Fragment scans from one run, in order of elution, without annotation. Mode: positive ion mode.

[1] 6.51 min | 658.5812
177.114   17; 221.136   35; 271.261   25;
459.280   18; 639.466   26; 641.370   16;
641.485   100; 642.485   28; 643.492   19;
656.493   85

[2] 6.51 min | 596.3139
105.034   45; 133.086   18; 149.059   76;
150.064   12; 163.075   100; 164.079   30;
193.085   37; 341.100   39; 342.106   15;
369.132   19

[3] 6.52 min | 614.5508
133.085   44; 177.112   23; 221.137   23;
265.161   15; 315.287   15; 415.251   23;
596.447   13; 597.457   100; 598.463   37;
612.467   57

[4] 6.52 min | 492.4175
133.086   27; 392.749   15; 483.849   100;
484.351   82; 484.858   36; 486.326   67;
486.823   20; 487.323   17; 490.308   15;
490.818   14

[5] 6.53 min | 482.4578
133.087   71; 146.093   17; 177.112   57;
221.140   60; 283.177   84; 284.175   27;
463.368   32; 465.380   100; 466.386   69;
467.378   18

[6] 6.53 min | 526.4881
133.085   64; 177.112   42; 221.138   23;
271.266   20; 327.200   42; 507.391   31;
508.394   23; 509.406   100; 510.411   46;
524.419   24

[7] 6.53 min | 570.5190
133.086   37; 177.111   42; 221.140   17;
265.164   15; 271.261   24; 371.229   26;
551.418   44; 553.432   100; 554.438   26;
568.440   41

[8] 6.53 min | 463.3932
221.139   29; 362.220   50; 370.737   35;
373.213   34; 454.830   100; 455.328   74;
455.838   36; 457.307   50; 457.807   34;
461.835   81

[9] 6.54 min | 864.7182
133.085   41; 177.114   31; 315.293   28;
436.503   27; 573.357   27; 679.411   31;
847.603   100; 848.600   32; 861.614   55;
862.617   41

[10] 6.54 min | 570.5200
133.087   20; 177.112   34; 221.138   11;
327.199   10; 371.224   37; 472.296   10;
551.417   16; 553.430   100; 554.434   34;
568.439   12

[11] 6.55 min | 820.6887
133.084   42; 177.114   72; 227.233   45;
265.163   31; 309.195   29; 803.574   100;
804.577   53; 805.574   34; 817.588   56;
818.599   83

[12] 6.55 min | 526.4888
133.086   23; 177.111   35; 221.138   21;
315.287   13; 327.201   54; 505.304   11;
508.390   13; 509.403   100; 510.407   38;
524.425   12

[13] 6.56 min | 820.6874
133.086   44; 177.111   47; 265.166   33;
271.265   34; 315.289   30; 367.176   27;
397.250   27; 803.574   100; 817.588   69;
818.607   72

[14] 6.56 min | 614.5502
133.085   15; 177.111   15; 221.135   16;
265.165   15; 415.252   22; 416.256   9;
582.850   9; 597.457   100; 598.460   46;
612.464   13

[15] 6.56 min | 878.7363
131.073   33; 315.287   52; 609.599   29;
728.395   29; 797.529   29; 861.615   100;
862.611   52; 863.630   41; 876.534   33;
876.625   29

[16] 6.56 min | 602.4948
124.079   22; 133.087   44; 177.110   21;
261.110   22; 315.284   15; 365.133   100;
366.136   20; 502.809   19; 593.916   50;
594.417   23

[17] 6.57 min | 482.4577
133.086   25; 177.111   16; 221.138   13;
271.266   12; 283.174   50; 284.177   11;
384.232   12; 465.378   100; 466.379   17;
467.381   14

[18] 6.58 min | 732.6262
133.085   34; 177.112   27; 221.137   27;
257.247   29; 301.268   25; 715.520   100;
716.522   42; 717.521   21; 729.536   74;
730.538   48

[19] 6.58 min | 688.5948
133.086   37; 177.114   43; 221.141   19;
265.158   27; 301.272   20; 503.309   32;
671.493   100; 672.496   37; 685.512   22;
686.517   32

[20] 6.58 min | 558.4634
133.085   66; 221.143   18; 458.783   22;
459.288   25; 461.263   21; 549.888   100;
550.389   69; 550.890   46; 552.371   33;
552.869   25

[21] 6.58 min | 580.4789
102.068   28; 133.085   63; 177.110   23;
188.107   19; 337.105   19; 361.124   23;
571.902   100; 572.408   49; 574.379   38;
577.422   47

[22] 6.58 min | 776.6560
133.084   46; 177.115   28; 220.118   22;
309.186   39; 315.286   22; 591.362   22;
759.555   25; 760.543   38; 773.560   100;
774.570   38

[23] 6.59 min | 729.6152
133.087   100; 177.109   66; 221.138   28;
265.164   27; 271.259   35; 309.190   44;
315.295   35; 353.221   32; 547.333   48;
715.519   90

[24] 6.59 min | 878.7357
98.103   15; 113.137   15; 133.085   30;
192.091   15; 317.249   15; 321.206   15;
689.438   15; 795.568   26; 861.614   100;
862.611   19

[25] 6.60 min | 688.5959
133.086   78; 177.112   59; 221.139   40;
265.164   28; 301.274   41; 503.307   48;
671.494   100; 672.502   49; 685.510   83;
686.522   29

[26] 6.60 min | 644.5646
133.085   37; 177.112   19; 221.139   23;
257.246   22; 301.275   20; 459.279   16;
627.469   100; 628.470   37; 641.483   18;
642.487   26

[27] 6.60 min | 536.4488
133.086   52; 333.184   11; 436.772   17;
439.251   13; 519.370   13; 527.877   100;
528.376   38; 528.880   26; 530.357   51;
530.857   35

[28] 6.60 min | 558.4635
133.085   64; 163.077   21; 331.174   17;
539.419   16; 549.888   96; 550.390   69;
550.893   26; 552.866   25; 556.345   23;
556.442   100

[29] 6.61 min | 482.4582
133.086   30; 177.112   21; 199.125   9;
221.139   10; 271.264   7; 283.175   43;
384.233   11; 465.379   100; 466.381   31;
467.382   14

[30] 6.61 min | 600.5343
133.038   33; 177.048   36; 221.062   23;
257.156   17; 265.068   14; 301.165   16;
309.081   11; 415.105   17; 583.233   100;
584.237   33

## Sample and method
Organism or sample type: Homo sapiens
MS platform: maXis
Material: skin swab
Dataset: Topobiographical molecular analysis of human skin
